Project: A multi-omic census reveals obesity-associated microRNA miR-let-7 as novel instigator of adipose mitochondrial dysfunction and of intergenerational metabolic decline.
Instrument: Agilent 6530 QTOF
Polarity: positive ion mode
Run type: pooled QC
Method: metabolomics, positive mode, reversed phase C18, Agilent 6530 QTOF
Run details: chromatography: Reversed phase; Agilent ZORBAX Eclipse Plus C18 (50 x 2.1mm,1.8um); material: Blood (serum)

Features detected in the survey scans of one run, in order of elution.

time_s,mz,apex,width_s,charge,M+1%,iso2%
396,172.096,1.0e3,5,-,-,-
396,722.485,7.6e2,2,-,-,-
396,542.394,6.0e2,4,-,-,-
396,235.138,9.9e2,2,-,-,-
396,391.274,8.7e2,8,-,-,-
396,369.239,8.4e2,3,-,-,-
396,358.368,8.0e2,2,-,-,-
396,439.181,7.8e2,4,-,-,-
396,311.219,7.4e2,3,-,-,-
397,312.362,2.2e3,2,1,31,-
397,495.319,1.0e3,2,-,-,-
397,500.376,9.2e2,3,-,-,-
397,321.232,8.2e2,2,-,-,-
397,400.377,7.2e2,2,-,-,-
397,526.297,1.4e3,2,-,-,-
397,409.234,1.0e3,4,-,-,-
397,271.160,8.5e2,3,-,-,-
397,102.080,7.8e2,14,-,-,-
397,333.208,1.3e3,3,-,-,-
397,269.210,1.3e3,2,-,-,-
397,147.078,1.2e3,2,-,-,-
397,173.080,1.1e3,4,-,-,-
397,284.330,9.1e2,3,-,-,-
397,734.567,6.8e2,10,-,-,-
397,760.587,5.9e2,4,-,-,-
398,244.192,1.8e3,2,-,-,-
398,266.174,9.1e2,2,-,-,-
398,241.182,8.0e2,2,-,-,-
398,379.257,7.3e2,2,-,-,-
398,229.269,6.9e2,7,-,-,-
398,293.179,2.0e3,3,-,-,-
398,333.203,1.8e3,6,-,-,-
398,203.142,1.2e3,2,-,-,-
398,346.257,6.4e2,11,-,-,-
398,503.159,1.5e3,6,-,-,-
398,360.336,1.0e3,2,-,-,-
398,328.244,6.6e2,3,-,-,-
398,473.131,6.0e2,3,-,-,-
399,321.240,1.1e3,2,-,-,-
399,135.002,6.4e2,10,-,-,-
399,521.260,1.6e3,4,-,-,-
399,458.275,1.2e3,23,-,-,-
399,311.224,1.0e3,3,-,-,-
399,508.267,9.9e2,4,-,-,-
399,524.359,8.1e2,3,-,-,-
399,312.355,6.6e2,2,-,-,-
399,430.382,6.0e2,2,-,-,-
399,340.358,2.1e3,7,-,-,-
399,127.075,1.1e3,3,-,-,-
399,249.111,6.0e2,2,-,-,-
400,145.080,2.8e3,12,-,-,-
400,542.326,2.8e3,3,-,-,-
400,590.323,2.0e3,2,1,45,-
400,309.130,9.9e2,2,-,-,-
400,172.093,8.1e2,3,-,-,-
400,107.084,6.5e2,4,-,-,-
400,504.161,6.4e2,2,-,-,-
400,483.228,5.9e2,3,-,-,-
400,468.419,2.5e3,3,1,42,-
400,351.215,1.5e3,14,-,-,-
400,281.246,1.4e3,15,-,-,-
400,244.224,1.3e3,2,-,-,-
400,198.185,1.3e3,2,-,-,-
400,409.229,8.9e2,3,-,-,-
400,734.561,7.4e2,3,-,-,-
400,135.117,2.2e3,4,-,-,-
400,253.215,1.5e3,4,-,-,-
400,227.198,1.1e3,3,-,-,-
400,209.189,1.1e3,2,-,-,-
400,486.425,9.6e2,4,-,-,-
400,494.318,9.5e2,3,-,-,-
400,543.234,9.2e2,4,-,-,-
400,524.272,8.0e2,2,-,-,-
401,293.175,2.4e3,8,-,-,-
401,103.133,8.9e2,4,-,-,-
401,479.297,8.3e2,2,-,-,-
401,216.922,6.7e2,1,-,-,-
401,200.237,6.3e2,8,-,-,-
401,725.557,6.2e2,4,-,-,-
401,458.280,1.2e3,2,-,-,-
401,223.170,1.0e3,8,-,-,-
401,341.357,1.0e3,3,-,-,-
401,304.296,8.6e2,11,-,-,-
401,271.160,8.3e2,2,-,-,-
401,451.260,7.9e2,4,-,-,-
401,386.386,7.2e2,6,-,-,-
401,478.295,1.5e3,3,-,-,-
401,355.262,1.3e3,8,-,-,-
401,411.250,1.2e3,2,-,-,-
401,674.499,1.1e3,7,-,-,-
401,182.960,6.9e2,7,-,-,-
402,482.322,1.5e3,3,-,-,-
402,333.198,1.3e3,3,-,-,-
402,186.979,1.1e3,3,-,-,-
402,586.412,9.0e2,8,-,-,-
402,426.314,7.2e2,3,-,-,-
402,504.300,6.8e2,3,-,-,-
402,483.211,6.4e2,2,-,-,-
402,464.357,6.3e2,1,-,-,-
402,309.127,1.2e3,2,-,-,-
402,205.150,1.1e3,9,-,-,-
402,487.176,1.1e3,12,-,-,-
402,447.337,1.0e3,8,-,-,-
402,186.983,9.5e2,10,-,-,-
402,373.252,7.9e2,2,-,-,-
402,324.165,6.2e2,4,-,-,-
402,257.303,1.1e3,18,-,-,-
402,396.259,9.8e2,8,-,-,-
402,679.458,7.3e2,12,-,-,-
402,915.526,6.9e2,2,-,-,-
403,373.258,9.9e2,2,-,-,-
403,674.506,9.6e2,6,1,50,-
403,747.450,6.6e2,2,-,-,-
403,195.168,5.8e2,6,-,-,-
403,147.078,1.8e3,29,-,-,-
403,335.215,1.2e3,1,-,-,-
403,582.291,8.6e2,2,-,-,-
403,328.387,7.5e2,4,-,-,-
403,151.096,7.1e2,7,-,-,-
403,215.125,6.7e2,4,-,-,-
403,1034.749,2.1e3,5,1,70,33
403,388.392,1.4e3,1,-,-,-
403,910.580,8.8e2,5,1,64,-
404,395.254,2.0e3,10,-,-,-
404,746.442,1.7e3,5,-,-,-
404,864.501,1.4e3,5,-,-,-
404,321.239,1.3e3,5,-,-,-
404,751.394,9.6e2,5,-,-,-
404,144.037,8.9e2,10,-,-,-
404,716.123,7.8e2,9,-,-,-
404,150.113,7.6e2,11,-,-,-
404,330.262,6.5e2,6,-,-,-
404,558.298,1.5e3,4,-,-,-
404,422.324,1.3e3,8,-,-,-
404,944.992,1.3e3,37,-,-,-
405,357.277,1.4e3,6,-,-,-
405,227.194,6.9e2,5,-,-,-
405,356.270,6.0e2,6,-,-,-
407,335.219,1.2e3,5,-,-,-
407,734.568,8.4e2,26,-,-,-
407,118.120,7.0e2,4,-,-,-
407,115.084,6.1e2,6,-,-,-
407,418.303,6.0e2,8,-,-,-
407,263.078,1.8e3,17,-,-,-
407,229.274,1.1e3,5,-,-,-
407,102.083,1.0e3,8,-,-,-
407,172.094,8.4e2,11,-,-,-
407,672.483,6.8e2,4,-,-,-
409,371.256,1.2e3,5,-,-,-
409,543.228,1.2e3,4,-,-,-
409,279.152,7.4e2,5,-,-,-
409,411.252,1.1e3,11,-,-,-
409,538.278,7.7e2,4,-,-,-
409,678.467,7.7e2,10,-,-,-
409,357.199,7.5e2,2,-,-,-
409,895.489,5.9e2,7,-,-,-
410,321.233,1.2e3,2,-,-,-
410,159.023,1.0e3,11,-,-,-
410,311.054,7.1e2,2,-,-,-
410,284.325,8.7e2,4,-,-,-
410,394.245,7.8e2,11,-,-,-
410,167.033,6.8e2,3,-,-,-
410,294.940,6.2e2,8,-,-,-
410,116.106,1.1e3,38,-,-,-
410,367.238,9.8e2,3,-,-,-
410,407.209,9.3e2,9,-,-,-
410,355.266,9.1e2,2,-,-,-
410,309.133,8.8e2,11,-,-,-
410,339.267,7.6e2,9,-,-,-
410,369.240,6.9e2,7,-,-,-
411,147.108,7.1e2,3,-,-,-
411,177.113,5.8e2,7,-,-,-
411,331.205,8.5e2,3,-,-,-
411,443.306,1.9e3,14,-,-,-
411,178.121,1.4e3,20,-,-,-
411,387.266,1.3e3,3,-,-,-
411,481.239,1.2e3,9,-,-,-
411,481.346,1.0e3,2,-,-,-
411,147.112,9.5e2,24,-,-,-
411,383.205,8.4e2,4,-,-,-
411,894.481,8.4e2,15,-,-,-
411,924.014,8.1e2,9,-,-,-
411,464.368,7.5e2,9,-,-,-
411,434.201,7.0e2,2,-,-,-
411,722.495,6.7e2,11,-,-,-
411,804.484,1.9e3,4,1,50,34
411,434.333,1.9e3,7,1,30,-
411,102.087,1.0e3,2,-,-,-
411,481.249,8.3e2,11,-,-,-
412,355.280,1.4e3,2,-,-,-
412,391.275,1.2e3,3,-,-,-
412,178.124,1.1e3,4,-,-,-
412,321.217,1.1e3,2,-,-,-
412,900.447,9.1e2,12,-,-,-
412,760.583,8.8e2,11,-,-,-
412,379.260,8.4e2,6,-,-,-
412,332.204,7.4e2,3,-,-,-
412,927.507,6.6e2,5,-,-,-
412,150.027,6.4e2,9,-,-,-
412,503.312,6.1e2,3,-,-,-
412,104.067,6.1e2,2,-,-,-
412,145.080,3.0e3,8,-,-,-
412,458.278,1.6e3,21,-,-,-
412,922.539,1.5e3,5,1,48,-
412,140.069,1.3e3,19,-,-,-
412,809.439,1.3e3,3,1,44,-
412,195.125,1.3e3,23,-,-,-
412,459.274,1.1e3,4,-,-,-
412,405.290,9.7e2,3,-,-,-
412,546.375,6.7e2,2,-,-,-
412,561.353,6.4e2,2,-,-,-
412,217.106,2.2e3,20,-,-,-
412,455.305,1.3e3,14,-,-,-
412,238.179,8.6e2,11,-,-,-
412,810.550,8.5e2,6,-,-,-
412,276.168,7.7e2,4,-,-,-
412,115.079,7.6e2,3,-,-,-
412,102.209,6.4e2,5,-,-,-
412,1013.660,5.8e2,4,-,-,-
413,314.271,9.6e2,9,-,-,-
413,558.414,6.9e2,3,-,-,-
413,311.221,5.8e2,6,-,-,-
413,315.196,1.9e3,2,-,-,-
413,371.260,1.6e3,5,-,-,-
413,239.154,8.9e2,10,-,-,-
413,309.128,9.8e2,3,-,-,-
413,644.455,9.7e2,3,-,-,-
413,409.225,9.5e2,7,-,-,-
413,320.227,8.0e2,9,-,-,-
413,106.084,7.6e2,5,-,-,-
413,969.629,6.1e2,3,-,-,-
414,393.247,3.0e3,9,1,43,-
414,103.130,1.6e3,3,-,-,-
414,514.393,6.9e2,2,-,-,-
414,434.332,1.9e3,11,-,-,-
414,1020.768,1.2e3,14,1,50,-
414,276.166,8.6e2,2,-,-,-
414,376.234,7.1e2,2,-,-,-
414,924.022,7.0e2,14,-,-,-
414,998.691,6.1e2,3,-,-,-
414,319.225,2.3e3,23,-,-,-
414,732.550,1.1e3,8,1,50,-
414,758.565,1.0e3,21,-,-,-
414,901.432,8.8e2,15,-,-,-
414,104.038,8.0e2,5,-,-,-
414,171.072,8.0e2,9,-,-,-
414,194.146,7.9e2,3,-,-,-
414,115.082,6.3e2,10,-,-,-
415,337.219,1.3e3,2,-,-,-
415,411.259,7.9e2,2,-,-,-
415,294.183,7.6e2,3,-,-,-
415,456.302,6.0e2,4,-,-,-
415,454.293,2.0e3,3,-,-,-
415,395.248,1.1e3,3,-,-,-
415,173.081,9.8e2,16,-,-,-
415,730.411,8.4e2,3,-,-,-
415,900.444,8.2e2,17,-,-,-
415,298.348,8.1e2,18,-,-,-
415,124.087,1.5e3,47,-,-,-
415,379.261,8.3e2,9,-,-,-
415,354.276,7.6e2,8,-,-,-
416,722.505,7.1e2,5,-,-,-
416,104.064,6.4e2,4,-,-,-
416,352.337,1.4e3,20,-,-,-
416,284.324,7.9e2,11,-,-,-
416,135.000,7.1e2,3,-,-,-
416,299.217,6.5e2,2,-,-,-
416,413.265,6.1e2,5,-,-,-
416,468.404,5.8e2,8,-,-,-
416,276.230,1.1e3,3,-,-,-
416,416.299,1.0e3,8,-,-,-
416,162.907,1.0e3,28,-,-,-
416,457.158,8.9e2,25,-,-,-
416,328.382,7.6e2,9,-,-,-
416,331.206,7.1e2,3,-,-,-
416,894.495,7.1e2,9,1,63,-
416,200.233,6.4e2,11,-,-,-
417,80.948,7.5e2,30,-,-,-
417,215.124,7.3e2,16,-,-,-
417,833.589,6.6e2,6,-,-,-
417,998.680,6.0e2,8,-,-,-
418,90.508,2.2e3,28,-,-,-
418,546.354,2.1e3,6,-,-,-
418,568.337,1.1e3,5,-,-,-
418,221.152,9.2e2,8,-,-,-
418,407.213,9.0e2,9,-,-,-
418,760.580,8.0e2,7,-,-,-
418,429.281,7.3e2,10,-,-,-
421,122.092,2.8e3,60,-,-,-
421,238.182,9.7e2,25,-,-,-
421,509.286,6.4e2,12,-,-,-
423,434.193,6.9e2,10,-,-,-
423,919.422,6.7e2,10,-,-,-
423,444.299,6.7e2,8,-,-,-
423,902.437,6.3e2,9,-,-,-
423,355.271,6.2e2,12,-,-,-
423,396.331,1.9e3,5,-,-,-
423,401.288,1.4e3,6,-,-,-
423,487.169,1.0e3,12,-,-,-
423,269.205,9.6e2,5,-,-,-
423,256.179,7.8e2,25,-,-,-
423,332.331,7.4e2,11,-,-,-
423,1026.667,6.9e2,5,1,98,-
423,456.313,5.9e2,7,-,-,-
424,291.254,2.9e3,5,-,-,-
424,406.204,2.0e3,40,-,-,-
424,314.245,1.5e3,3,-,-,-
424,426.311,8.9e2,5,-,-,-
424,758.560,8.8e2,21,-,-,-
424,288.186,6.5e2,11,-,-,-
424,1014.685,6.2e2,4,1,64,-
424,105.110,2.0e3,12,-,-,-
424,392.170,1.8e3,8,-,-,-
424,534.297,1.6e3,6,-,-,-
424,722.499,9.1e2,14,-,-,-
424,716.128,9.1e2,14,-,-,-
424,298.344,8.2e2,9,-,-,-
424,903.407,7.4e2,3,-,-,-
424,734.558,6.4e2,3,-,-,-
425,654.302,1.3e3,4,1,39,-
425,274.275,1.1e3,13,-,-,-
425,997.694,1.0e3,34,1,63,-
425,209.152,9.5e2,4,-,-,-
425,183.988,8.5e2,7,-,-,-
425,279.157,7.6e2,3,-,-,-
425,281.249,7.1e2,12,-,-,-
425,151.097,6.1e2,11,-,-,-
426,485.193,2.1e3,15,-,-,-
426,229.271,1.1e3,26,-,-,-
426,239.151,8.3e2,5,-,-,-
426,395.255,7.7e2,12,-,-,-
426,983.712,6.4e2,16,-,-,-
426,618.247,1.3e3,5,-,-,-
426,383.203,9.9e2,5,-,-,-
426,128.150,9.5e2,13,-,-,-
426,448.347,8.4e2,13,-,-,-
426,678.476,8.0e2,14,-,-,-
426,369.252,6.1e2,2,-,-,-
426,702.499,5.8e2,3,-,-,-
426,145.079,2.9e3,6,-,-,-
426,178.123,1.3e3,15,-,-,-
426,535.295,8.6e2,1,-,-,-
426,128.153,8.3e2,8,-,-,-
426,429.270,7.2e2,2,-,-,-
426,230.243,6.9e2,7,-,-,-
426,434.203,6.7e2,12,-,-,-
426,108.079,6.7e2,38,-,-,-
426,760.588,6.5e2,7,-,-,-
426,686.241,6.5e2,3,-,-,-
426,847.398,6.4e2,3,-,-,-
426,999.694,6.1e2,16,-,-,-
426,150.114,6.0e2,4,-,-,-
427,261.132,1.6e3,27,-,-,-
427,132.103,6.4e2,13,-,-,-
427,279.232,5.9e2,12,-,-,-
427,273.170,8.7e2,13,-,-,-
427,576.286,7.6e2,4,-,-,-
427,992.717,6.7e2,3,-,-,-
427,144.030,6.6e2,3,-,-,-
427,276.167,1.2e3,2,-,-,-
427,331.209,1.1e3,15,-,-,-
427,694.142,7.2e2,43,-,-,-
427,708.486,6.7e2,3,-,-,-
427,577.324,6.2e2,5,-,-,-
428,163.076,9.5e2,3,-,-,-
428,131.161,8.3e2,34,-,-,-
428,392.292,7.1e2,4,-,-,-
428,484.377,6.7e2,2,-,-,-
428,458.283,1.5e3,11,-,-,-
428,271.156,1.1e3,19,-,-,-
428,360.343,9.6e2,6,-,-,-
428,295.221,6.1e2,3,-,-,-
428,634.450,6.0e2,3,-,-,-
428,332.207,1.0e3,27,-,-,-
428,351.194,9.9e2,5,-,-,-
428,523.353,9.3e2,4,-,-,-
428,341.360,9.0e2,18,-,-,-
428,654.293,8.8e2,4,-,-,-
428,486.195,7.4e2,11,-,-,-
428,998.691,7.1e2,6,1,99,-
428,376.228,6.2e2,3,-,-,-
428,487.172,6.1e2,2,-,-,-
429,291.251,2.3e3,1,-,-,-
429,288.177,9.7e2,4,-,-,-
429,760.575,7.2e2,2,-,-,-
429,105.041,6.5e2,24,-,-,-
429,899.443,1.4e3,35,-,-,-
429,90.936,1.1e3,17,-,-,-
429,445.296,8.7e2,2,-,-,-
429,238.178,8.1e2,4,-,-,-
429,434.204,7.9e2,3,-,-,-
429,102.079,7.9e2,4,-,-,-
429,544.346,7.5e2,11,-,-,-
429,118.120,6.7e2,11,-,-,-
429,831.415,2.2e3,6,1,32,-
429,920.569,1.6e3,5,1,48,-
429,304.297,1.2e3,30,-,-,-
429,91.505,1.2e3,13,-,-,-
429,430.911,1.1e3,19,-,-,-
429,144.034,8.7e2,32,-,-,-
